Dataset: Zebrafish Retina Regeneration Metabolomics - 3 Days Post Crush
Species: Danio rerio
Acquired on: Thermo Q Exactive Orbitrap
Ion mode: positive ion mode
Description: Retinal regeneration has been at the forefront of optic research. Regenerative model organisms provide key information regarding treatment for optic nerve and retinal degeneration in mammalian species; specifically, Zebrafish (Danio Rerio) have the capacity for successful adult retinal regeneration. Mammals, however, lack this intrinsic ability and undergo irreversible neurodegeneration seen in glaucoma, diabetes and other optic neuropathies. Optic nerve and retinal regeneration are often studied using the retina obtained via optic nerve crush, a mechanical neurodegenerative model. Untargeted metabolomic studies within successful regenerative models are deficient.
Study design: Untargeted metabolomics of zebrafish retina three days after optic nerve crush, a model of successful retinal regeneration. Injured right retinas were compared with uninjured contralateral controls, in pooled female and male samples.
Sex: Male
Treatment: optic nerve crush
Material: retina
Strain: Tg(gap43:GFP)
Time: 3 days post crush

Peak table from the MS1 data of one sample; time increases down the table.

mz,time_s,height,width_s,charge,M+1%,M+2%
652.229,448,3.5e5,8,1,22,-
102.055,448,3.2e5,18,-,-,-
543.132,448,3.2e5,9,-,-,-
84.045,448,3.0e5,19,-,-,-
289.091,448,2.0e5,8,-,-,-
848.227,448,1.7e5,9,1,34,-
207.097,448,1.4e5,9,-,-,-
166.097,448,1.3e5,5,-,-,-
69.034,448,1.3e5,7,-,-,-
109.029,449,1.3e6,8,1,7,-
163.060,449,7.0e5,9,-,-,-
638.213,449,6.8e5,6,1,25,-
292.102,449,5.8e5,19,1,12,-
505.176,449,4.6e5,9,1,19,-
342.139,449,3.2e5,9,-,-,-
120.066,449,3.1e5,13,-,-,-
190.082,449,2.9e5,5,-,-,-
168.065,449,2.1e5,5,-,-,-
173.056,449,1.7e5,8,-,-,-
99.044,449,1.5e5,9,-,-,-
81.034,449,1.4e5,8,-,-,-
464.081,449,1.3e5,8,-,-,-
156.077,450,2.0e6,9,-,-,-
320.110,450,1.4e6,5,-,-,-
406.145,450,1.2e6,6,1,17,-
113.000,450,9.5e5,4,-,-,-
274.092,450,6.4e5,18,1,12,-
408.090,450,6.3e5,5,-,-,-
868.234,450,4.1e5,4,1,32,-
259.129,450,2.8e5,5,-,-,-
274.212,450,2.8e5,5,-,-,-
134.081,450,2.1e5,22,-,-,-
248.087,450,1.7e5,7,-,-,-
231.097,450,1.4e5,16,-,-,-
205.082,451,2.4e6,5,1,8,-
188.176,451,1.6e6,6,1,10,-
261.119,451,8.9e5,6,1,9,-
297.034,451,8.4e5,4,-,-,-
890.215,451,3.0e5,4,-,-,-
282.118,451,1.5e5,18,-,-,-
286.055,451,1.3e5,19,-,-,-
152.057,452,1.7e6,10,1,6,-
367.134,452,1.5e6,18,-,-,-
727.123,452,4.7e5,8,1,23,-
306.095,452,2.1e5,9,-,-,-
350.155,452,1.4e5,5,-,-,-
186.078,452,1.3e5,19,-,-,-
306.129,453,9.8e5,6,1,13,-
159.149,453,5.7e5,8,-,-,-
220.093,453,3.6e5,7,-,-,-
749.105,453,2.7e5,8,-,-,-
394.074,453,2.2e5,20,-,-,-
365.062,453,1.8e5,10,-,-,-
646.076,453,1.3e5,13,-,-,-
386.047,454,2.2e6,10,1,12,-
203.139,454,1.5e6,10,1,10,-
302.134,454,7.3e5,5,1,13,-
204.154,454,4.9e5,18,-,-,-
175.144,454,4.1e5,10,-,-,-
255.101,454,3.8e5,6,-,-,-
506.006,454,3.2e5,9,-,-,-
408.029,454,2.0e5,9,-,-,-
360.032,454,1.8e5,17,-,-,-
211.177,454,1.8e5,15,-,-,-
88.040,455,8.4e5,13,-,-,-
316.133,455,2.9e5,16,-,-,-
365.112,455,1.3e5,4,-,-,-
344.059,456,1.9e6,13,1,13,-
310.113,456,1.4e6,19,1,13,-
262.103,456,5.7e5,5,-,-,-
323.080,456,3.9e5,31,-,-,-
74.024,456,3.1e5,13,-,-,-
368.138,456,2.4e5,16,-,-,-
244.092,456,2.3e5,4,-,-,-
153.113,457,2.0e6,8,1,8,-
142.948,457,1.1e6,10,-,-,-
116.034,457,8.2e5,13,-,-,-
332.095,457,7.9e5,17,1,13,-
262.907,457,3.8e5,9,-,-,-
291.907,457,2.5e5,12,-,-,-
370.839,457,2.1e5,10,-,-,-
348.857,457,1.6e5,10,-,-,-
164.930,457,1.5e5,9,-,-,-
129.139,458,6.3e5,12,-,-,-
320.091,458,2.1e5,4,-,-,-
178.009,458,1.4e5,12,-,-,-
72.081,459,2.5e6,10,1,5,-
89.108,459,1.9e6,9,1,5,-
355.171,459,2.5e5,17,-,-,-
228.171,459,1.5e5,14,-,-,-
306.112,459,1.3e5,12,-,-,-
283.019,460,1.3e6,22,1,7,-
242.115,460,4.8e5,6,-,-,-
260.053,460,4.7e5,5,-,-,-
315.149,460,3.0e5,16,-,-,-
282.035,460,1.7e5,4,-,-,-
191.066,460,1.4e5,4,-,-,-
189.135,461,8.3e5,9,1,10,8
276.119,461,4.4e5,5,-,-,-
305.001,461,4.2e5,8,-,-,-
121.966,461,2.5e5,52,-,-,-
543.048,461,1.5e5,9,-,-,-
74.079,462,9.5e5,3,-,-,-
181.113,462,2.9e5,7,-,-,-
180.087,462,2.8e5,13,-,-,-
336.140,462,1.6e5,10,-,-,-
188.139,462,1.5e5,15,-,-,-
566.179,462,1.4e5,7,-,-,-
164.113,463,1.5e6,14,-,-,-
129.102,463,1.1e6,8,-,-,-
463.150,463,8.5e5,8,-,-,-
276.192,463,7.7e5,7,1,17,-
182.145,463,7.1e5,15,-,-,-
179.132,463,6.9e5,16,-,-,-
361.270,463,6.1e5,6,-,-,-
158.092,463,3.8e5,14,-,-,-
364.205,463,3.7e5,9,-,-,-
278.063,463,3.0e5,13,-,-,-
70.066,463,2.9e5,23,-,-,-
383.252,463,2.9e5,9,-,-,-
75.071,463,2.0e5,15,-,-,-
544.197,463,2.0e5,8,-,-,-
457.130,463,1.8e5,8,-,-,-
186.160,463,1.7e5,7,-,-,-
242.161,463,1.5e5,13,-,-,-
260.172,464,2.3e6,9,1,12,-
121.088,464,1.6e6,13,-,-,-
203.121,464,1.5e6,14,-,-,-
135.114,464,1.3e6,16,-,-,-
261.037,464,1.2e6,14,1,8,-
176.116,464,1.2e6,15,1,7,-
98.985,464,1.1e6,13,-,-,-
163.128,464,4.6e5,13,-,-,-
116.011,464,3.2e5,12,-,-,-
246.181,464,2.4e5,21,-,-,-
355.250,464,2.2e5,6,-,-,-
76.031,464,2.0e5,10,-,-,-
117.104,464,1.6e5,16,-,-,-
621.300,464,1.5e5,6,-,-,-
119.120,464,1.4e5,15,-,-,-
185.127,464,1.4e5,9,-,-,-
377.232,464,1.3e5,6,-,-,-
237.016,465,4.7e5,12,-,-,-
130.098,465,3.9e5,14,-,-,-
197.101,465,3.6e5,12,-,-,-
139.039,465,1.4e5,13,-,-,-
181.146,466,5.4e5,15,-,-,-
324.059,466,5.0e5,17,-,-,-
301.098,466,2.6e5,14,-,-,-
437.133,466,1.8e5,5,-,-,-
225.103,466,1.4e5,10,-,-,-
156.138,466,1.3e5,104,-,-,-
126.091,468,2.4e6,7,1,9,-
143.118,468,2.3e6,7,1,8,-
181.145,468,8.4e5,15,-,-,-
181.147,468,3.4e5,13,-,-,-
338.030,468,2.5e5,13,-,-,-
313.029,468,2.4e5,17,-,-,-
76.031,468,2.2e5,9,-,-,-
181.143,469,1.9e6,15,-,-,-
219.005,469,6.8e5,13,1,11,-
273.037,469,2.2e5,12,-,-,-
112.051,469,1.7e5,21,-,-,-
75.092,469,1.3e5,9,-,-,-
187.144,470,8.9e5,8,1,11,-
181.165,470,2.9e5,16,-,-,-
181.148,470,2.8e5,6,-,-,-
495.088,470,1.4e5,14,-,-,-
257.124,471,9.3e5,13,1,11,-
333.035,471,3.4e5,10,-,-,-
431.012,471,2.1e5,9,-,-,-
149.953,471,1.8e5,12,-,-,-
355.017,471,1.6e5,9,-,-,-
79.022,472,1.0e6,34,-,-,-
412.933,472,1.9e5,16,-,-,-
235.058,472,1.5e5,10,-,-,-
387.719,473,6.0e5,10,2,38,-
291.907,473,3.1e5,12,-,-,-
258.091,473,2.3e5,18,-,-,-
272.862,473,1.4e5,14,-,-,-
281.064,473,1.3e5,13,-,-,-
144.982,474,1.5e6,53,-,-,-
146.980,474,7.0e5,54,-,-,-
193.930,474,6.3e5,16,-,-,-
211.940,474,2.2e5,15,-,-,-
234.956,474,2.0e5,17,-,-,-
220.891,474,1.5e5,15,-,-,-
335.073,475,4.3e5,4,-,-,-
260.197,476,8.8e5,7,1,10,-
299.009,476,4.1e5,6,-,-,-
320.991,476,2.0e5,6,-,-,-
272.171,476,1.9e5,8,-,-,-
396.986,476,1.7e5,6,-,-,-
218.150,477,1.5e6,12,1,10,-
191.139,477,1.3e6,7,1,7,-
333.167,477,6.6e5,7,1,16,-
129.102,477,6.6e5,8,-,-,-
179.085,477,3.2e5,21,-,-,-
247.037,477,2.7e5,7,-,-,-
233.149,477,2.3e5,15,-,-,-
148.110,477,2.2e5,9,-,-,-
664.116,478,1.9e6,7,1,23,6
159.969,478,1.3e6,18,1,4,-
84.081,478,7.6e5,10,-,-,-
235.165,478,6.9e5,6,-,-,-
181.136,478,5.8e5,3,-,-,-
212.103,478,4.8e5,16,-,-,-
273.119,478,2.4e5,7,-,-,-
491.253,478,2.0e5,6,-,-,-
686.098,478,1.7e5,6,-,-,-
279.127,479,3.0e6,12,1,14,5
182.985,479,2.5e6,16,1,7,-
115.087,479,2.1e6,5,1,5,-
114.066,479,1.3e6,19,-,-,-
127.039,479,6.8e5,17,-,-,-
123.055,479,6.0e5,15,-,-,-
140.569,479,4.6e5,10,-,-,-
332.561,479,4.6e5,7,2,23,-
139.963,479,4.0e5,15,-,-,-
207.005,479,3.8e5,13,-,-,-
162.125,479,2.1e5,6,-,-,-
142.959,479,1.6e5,15,-,-,-
197.134,479,1.4e5,9,-,-,-
140.067,480,2.7e6,12,-,-,-
285.119,480,1.0e6,5,-,-,-
227.114,480,7.8e5,5,-,-,-
243.026,480,4.9e5,14,-,-,-
113.964,480,4.7e5,17,-,-,-
754.194,480,2.2e5,4,-,-,-
180.990,480,2.0e5,15,-,-,-
72.938,480,2.0e5,16,-,-,-
204.087,481,2.8e6,5,1,9,-
156.072,481,1.4e6,9,-,-,-
608.088,481,1.2e6,5,1,20,-
138.055,481,8.9e5,4,-,-,-
225.016,481,6.8e5,14,-,-,-
156.072,481,6.5e5,4,-,-,-
730.237,481,4.2e5,4,-,-,-
168.066,481,3.5e5,5,-,-,-
630.070,481,3.1e5,5,-,-,-
144.066,481,2.9e5,8,-,-,-
405.009,481,2.1e5,4,-,-,-
217.998,481,2.0e5,16,-,-,-
263.160,481,1.9e5,8,-,-,-
662.007,481,1.5e5,4,-,-,-
141.065,481,1.4e5,7,-,-,-
186.076,482,9.7e5,5,-,-,-
156.056,482,2.9e5,5,-,-,-
93.045,482,2.6e5,4,-,-,-
213.098,482,1.5e5,6,-,-,-
126.055,482,1.4e5,6,-,-,-
184.986,483,4.5e5,16,-,-,-
143.959,483,4.1e5,14,-,-,-
256.001,483,3.5e5,9,-,-,-
307.973,483,2.8e5,9,-,-,-
329.955,483,1.4e5,9,-,-,-
98.512,483,1.3e5,21,-,-,-
276.166,484,8.8e5,7,-,-,-
156.088,484,3.0e5,13,-,-,-
145.954,484,1.4e5,21,-,-,-
81.045,485,3.9e5,7,-,-,-
156.051,485,3.2e5,12,-,-,-
156.128,485,3.1e5,5,-,-,-
156.069,485,3.0e5,8,-,-,-
290.171,485,1.4e5,5,-,-,-
186.981,485,1.3e5,26,-,-,-
186.016,486,6.3e5,9,-,-,-
156.102,486,4.2e5,9,-,-,-
200.032,486,4.0e5,14,-,-,-
112.087,486,3.9e5,24,-,-,-
156.049,486,3.3e5,4,-,-,-
365.065,486,3.3e5,7,-,-,-
156.089,486,3.0e5,12,-,-,-
258.002,486,2.7e5,13,-,-,-
244.165,486,2.2e5,7,-,-,-
116.071,487,1.2e6,6,-,-,-
142.026,487,1.2e6,14,-,-,-
265.056,487,1.1e6,19,-,-,-
251.040,487,6.5e5,10,-,-,-
373.068,487,5.2e5,8,1,19,58
200.041,487,4.6e5,7,-,-,-
689.210,487,4.4e5,7,1,38,-
111.069,487,4.1e5,24,-,-,-
388.221,487,2.1e5,10,-,-,-
471.125,487,2.0e5,6,-,-,-
493.107,487,1.6e5,4,-,-,-
284.135,487,1.4e5,5,-,-,-
387.047,487,1.4e5,5,-,-,-
82.053,488,1.2e6,9,-,-,-
114.066,488,1.1e6,22,-,-,-
333.188,488,4.9e5,3,-,-,-
219.134,488,4.5e5,8,-,-,-
83.061,488,3.9e5,46,-,-,-
85.029,488,2.4e5,7,-,-,-
337.144,490,5.4e5,13,-,-,-
145.050,490,2.4e5,7,-,-,-
337.199,490,2.3e5,9,-,-,-
684.255,490,2.1e5,7,-,-,-
97.029,490,2.1e5,10,-,-,-
822.298,490,1.9e5,6,-,-,-
325.112,490,1.7e5,7,-,-,-
139.050,490,1.7e5,21,-,-,-
164.092,491,5.4e5,5,-,-,-
156.070,491,4.6e5,14,-,-,-
156.064,491,3.4e5,10,-,-,-
212.103,491,2.9e5,10,-,-,-
147.076,491,2.2e5,5,-,-,-
398.143,491,2.1e5,10,-,-,-
111.056,492,5.2e5,29,-,-,-
142.938,492,1.4e5,5,-,-,-
79.022,493,9.6e5,28,-,-,-
156.128,493,2.5e5,5,-,-,-
152.118,493,2.4e5,10,-,-,-
156.103,493,1.8e5,14,-,-,-
385.005,493,1.3e5,5,-,-,-
82.053,494,1.2e6,7,-,-,-
246.181,494,6.6e5,8,1,11,-
156.024,494,3.0e5,5,-,-,-
156.090,494,2.4e5,17,-,-,-
138.066,494,2.2e5,24,-,-,-
340.198,495,1.4e6,9,1,17,-
324.059,495,1.2e6,5,1,10,-
447.067,495,8.5e5,6,-,-,-
93.045,495,3.8e5,21,-,-,-
188.115,495,3.6e5,5,-,-,-
213.098,495,2.3e5,6,-,-,-
112.051,495,2.3e5,5,-,-,-
248.160,495,2.2e5,9,-,-,-
276.191,496,1.2e6,9,1,14,-
405.009,496,8.8e5,6,-,-,-
185.983,496,5.3e5,20,-,-,-
346.041,496,3.8e5,6,-,-,-
121.069,496,2.6e5,6,-,-,-
375.223,496,2.1e5,10,-,-,-
162.967,496,2.1e5,21,-,-,-
386.239,496,1.8e5,9,-,-,-
774.412,496,1.5e5,9,-,-,-
155.070,496,1.4e5,5,-,-,-
317.193,496,1.3e5,9,-,-,-
242.133,497,1.2e6,7,1,6,-
95.061,497,4.6e5,24,-,-,-
263.111,497,3.3e5,8,-,-,-
212.103,497,2.9e5,8,-,-,-
304.161,497,2.8e5,8,-,-,-
259.000,497,2.0e5,12,-,-,-
276.155,497,1.9e5,6,-,-,-
110.069,497,1.7e5,8,-,-,-
96.068,497,1.4e5,12,-,-,-
144.957,498,7.7e5,23,-,-,-
262.151,498,6.4e5,9,-,-,-
156.083,498,5.2e5,17,-,-,-
171.089,498,3.3e5,12,-,-,-
232.140,498,3.0e5,9,-,-,-
156.096,498,2.3e5,10,-,-,-
243.109,498,2.3e5,8,-,-,-
126.103,498,2.0e5,12,-,-,-
108.056,498,1.8e5,25,-,-,-
242.126,498,1.6e5,5,-,-,-
351.158,498,1.4e5,8,-,-,-
161.165,499,8.8e5,15,1,9,-
277.139,499,6.8e5,7,1,15,-
156.097,499,4.3e5,21,-,-,-
110.074,499,2.9e5,9,-,-,-
263.123,499,2.8e5,5,-,-,-
156.067,499,2.4e5,9,-,-,-
240.029,499,1.9e5,9,-,-,-
311.146,499,1.9e5,14,-,-,-
134.027,499,1.5e5,9,-,-,-
304.151,499,1.3e5,9,-,-,-
287.038,499,1.3e5,10,-,-,-
223.075,500,2.5e6,9,1,7,6
355.154,500,1.1e6,14,1,22,7
156.051,500,2.6e5,9,-,-,-
180.136,500,2.2e5,12,-,-,-
142.026,501,1.0e6,42,-,-,-
245.056,501,7.6e5,8,-,-,-
373.068,501,5.3e5,12,-,-,-
173.081,501,4.7e5,328,-,-,-
156.065,501,3.0e5,22,-,-,-
368.063,501,2.5e5,13,-,-,-
267.038,501,2.1e5,7,-,-,-
157.077,501,2.0e5,26,-,-,-
164.008,501,2.0e5,8,-,-,-
299.121,501,1.8e5,6,-,-,-
298.017,501,1.4e5,8,-,-,-
142.948,501,1.3e5,10,-,-,-
206.055,501,1.3e5,10,-,-,-
200.040,502,1.1e6,10,-,-,-
156.025,502,3.7e5,4,-,-,-
333.128,502,2.9e5,15,-,-,-
285.119,502,2.1e5,4,-,-,-
319.999,502,1.8e5,6,-,-,-
303.177,502,1.7e5,9,-,-,-
270.119,502,1.5e5,4,-,-,-
344.147,502,1.5e5,5,-,-,-
205.118,502,1.4e5,3,-,-,-
204.134,503,9.5e5,28,-,-,-
251.160,503,4.4e5,7,-,-,-
156.098,503,3.3e5,36,-,-,-
289.162,503,1.7e5,7,-,-,-
